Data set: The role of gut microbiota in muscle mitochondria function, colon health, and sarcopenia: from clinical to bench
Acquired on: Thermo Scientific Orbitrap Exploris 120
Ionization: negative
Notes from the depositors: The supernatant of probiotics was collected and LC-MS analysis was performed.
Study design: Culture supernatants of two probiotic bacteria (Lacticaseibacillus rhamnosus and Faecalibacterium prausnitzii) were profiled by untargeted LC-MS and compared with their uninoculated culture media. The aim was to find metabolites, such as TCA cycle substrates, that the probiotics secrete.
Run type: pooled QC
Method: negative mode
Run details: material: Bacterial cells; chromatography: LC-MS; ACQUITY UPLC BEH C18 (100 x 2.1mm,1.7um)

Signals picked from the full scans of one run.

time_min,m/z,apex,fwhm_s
3.38,201.1,1.0e6,3
3.38,765.4,8.3e5,3
3.39,543.3,1.3e6,3
3.39,278.1,1.1e6,5
3.39,316.1,1.0e6,3
3.39,365.1,1.0e6,2
3.39,251.1,9.0e5,2
3.39,327.1,8.3e5,3
3.39,255.2,6.8e5,8
3.39,707.3,5.3e5,2
3.39,272.1,4.6e5,4
3.39,104.0,4.3e5,3
3.39,341.2,3.9e5,6
3.39,436.2,2.9e5,5
3.39,468.3,2.2e5,3
3.39,91.0,1.8e5,4
3.39,519.2,1.8e5,3
3.39,569.3,1.6e5,3
3.39,466.2,1.1e5,7
3.39,511.8,9.4e4,5
3.40,255.1,1.6e6,4
3.40,227.1,1.6e6,2
3.40,246.1,1.1e6,3
3.40,660.3,7.6e5,2
3.40,235.1,5.3e5,2
3.40,336.1,3.9e5,3
3.40,392.1,3.8e5,3
3.40,320.2,3.0e5,2
3.40,97.0,2.5e5,3
3.40,309.1,2.2e5,2
3.41,507.1,2.5e6,3
3.41,604.0,1.2e6,3
3.41,618.1,7.8e5,3
3.41,374.1,7.7e5,5
3.41,522.0,7.4e5,3
3.41,328.1,5.3e5,5
3.41,339.1,4.4e5,3
3.41,641.8,4.4e5,4
3.42,281.1,1.6e6,5
3.42,456.0,9.3e5,3
3.42,210.0,3.9e5,3
3.42,82.0,2.3e5,9
3.43,153.0,6.5e5,3
3.44,1014.0,2.5e6,3
3.44,1067.0,2.5e6,4
3.44,686.0,2.1e6,4
3.44,1043.1,2.1e6,3
3.44,340.7,1.8e6,3
3.44,698.0,1.5e6,5
3.44,990.1,1.5e6,3
3.44,79.4,1.4e6,4
3.44,780.0,1.4e6,4
3.44,127.0,1.3e6,6
3.44,1149.0,1.3e6,3
3.44,1096.0,1.3e6,3
3.44,862.0,1.1e6,4
3.44,809.0,1.1e6,3
3.44,891.0,9.6e5,3
3.44,1125.1,9.1e5,3
3.44,920.1,9.1e5,4
3.44,373.0,9.0e5,5
3.44,712.5,8.7e5,4
3.44,616.0,7.9e5,6
3.44,891.5,7.9e5,3
3.44,944.0,7.1e5,4
3.44,1002.1,7.0e5,3
3.44,73.6,6.7e5,5
3.44,917.5,6.7e5,2
3.44,288.0,6.7e5,5
3.44,792.0,6.2e5,5
3.44,1038.0,5.6e5,4
3.44,1043.6,5.4e5,3
3.44,70.4,4.7e5,4
3.44,452.0,4.7e5,6
3.44,428.0,4.6e5,7
3.44,973.5,4.1e5,5
3.44,956.0,4.0e5,4
3.44,673.0,2.2e5,7
3.45,1009.0,1.1e6,5
3.45,845.0,5.9e5,6
3.45,710.0,5.0e5,4
3.45,874.0,4.6e5,5
3.45,686.5,4.4e5,3
3.46,212.1,1.9e6,6
3.46,856.1,1.6e6,3
3.46,927.0,1.1e6,6
3.46,721.1,8.4e5,3
3.46,821.5,7.5e5,7
3.46,1091.0,7.2e5,5
3.46,698.5,7.0e5,5
3.46,455.0,6.6e5,5
3.46,779.0,6.3e5,6
3.46,458.1,6.2e5,3
3.46,833.0,4.2e5,5
3.46,861.0,3.3e5,5
3.48,423.1,1.8e6,2
3.48,411.0,1.5e6,7
3.48,591.0,1.4e6,6
3.48,341.1,1.4e6,3
3.48,441.2,1.1e6,3
3.48,263.0,1.1e6,8
3.48,750.9,8.1e5,7
3.48,463.2,7.9e5,3
3.48,198.1,7.4e5,9
3.48,751.3,7.2e5,7
3.48,187.1,7.0e5,5
3.48,468.0,6.2e5,3
3.48,780.5,4.6e5,5
3.48,751.4,4.6e5,3
3.49,181.0,1.7e6,9
3.49,222.0,8.1e5,3
3.49,380.1,7.6e5,2
3.49,443.2,6.2e5,3
3.49,697.0,5.2e5,7
3.49,357.1,4.5e5,3
3.49,495.2,4.3e5,11
3.49,352.1,4.1e5,7
3.49,763.0,3.9e5,3
3.49,626.2,3.4e5,2
3.49,321.0,3.3e5,7
3.50,340.2,2.4e6,3
3.50,370.2,2.3e6,3
3.50,226.1,1.8e6,3
3.50,403.2,7.7e5,3
3.50,372.1,4.6e5,7
3.50,591.2,4.4e5,3
3.50,653.3,4.1e5,3
3.50,1091.1,1.6e5,3
3.51,298.1,2.3e6,4
3.51,552.3,1.7e6,4
3.51,131.1,1.1e6,3
3.51,569.3,8.9e5,4
3.51,399.2,8.5e5,3
3.51,250.1,7.5e5,3
3.51,392.2,6.7e5,3
3.51,472.2,6.5e5,3
3.51,710.4,5.8e5,4
3.51,459.2,5.5e5,3
3.51,343.2,5.0e5,7
3.51,366.1,4.7e5,4
3.51,220.1,3.8e5,3
3.51,420.1,3.0e5,3
3.51,481.2,3.0e5,3
3.51,636.4,2.7e5,3
3.51,573.3,2.6e5,3
3.51,368.2,2.6e5,3
3.51,389.2,2.4e5,3
3.51,1091.6,2.1e5,3
3.51,555.3,1.9e5,3
3.51,321.1,1.6e5,3
3.52,281.1,2.4e6,5
3.52,195.1,2.2e6,3
3.52,445.2,2.0e6,3
3.52,512.3,1.9e6,3
3.52,344.2,1.8e6,3
3.52,356.1,1.7e6,3
3.52,242.1,1.6e6,3
3.52,286.2,1.3e6,5
3.52,363.1,1.2e6,3
3.52,429.2,1.1e6,2
3.52,228.1,1.0e6,4
3.52,438.2,9.3e5,3
3.52,534.2,7.7e5,6
3.52,724.4,7.2e5,3
3.52,269.1,7.1e5,5
3.52,147.0,7.0e5,3
3.52,279.6,6.6e5,3
3.52,378.1,5.7e5,2
3.52,466.2,5.7e5,2
3.52,287.1,5.3e5,5
3.52,319.1,5.2e5,3
3.52,210.1,4.8e5,3
3.52,75.0,4.6e5,4
3.52,326.1,3.8e5,3
3.52,239.1,3.8e5,3
3.52,624.3,3.8e5,6
3.52,193.0,3.6e5,3
3.52,338.1,3.6e5,4
3.52,485.2,3.1e5,3
3.52,296.1,3.0e5,7
3.52,386.2,2.9e5,2
3.52,358.2,2.8e5,7
3.52,513.8,2.8e5,3
3.52,185.1,2.8e5,3
3.52,683.4,2.5e5,2
3.52,146.0,2.5e5,9
3.52,527.2,2.2e5,4
3.52,149.0,2.2e5,3
3.52,234.1,2.0e5,5
3.52,542.8,1.8e5,3
3.52,91.0,1.6e5,13
3.52,538.3,1.6e5,3
3.52,568.3,1.5e5,3
3.52,377.2,1.0e5,6
3.53,523.2,1.7e6,3
3.53,374.2,1.5e6,3
3.53,351.1,1.5e6,5
3.53,369.2,1.2e6,3
3.53,688.3,1.1e6,3
3.53,560.3,9.8e5,6
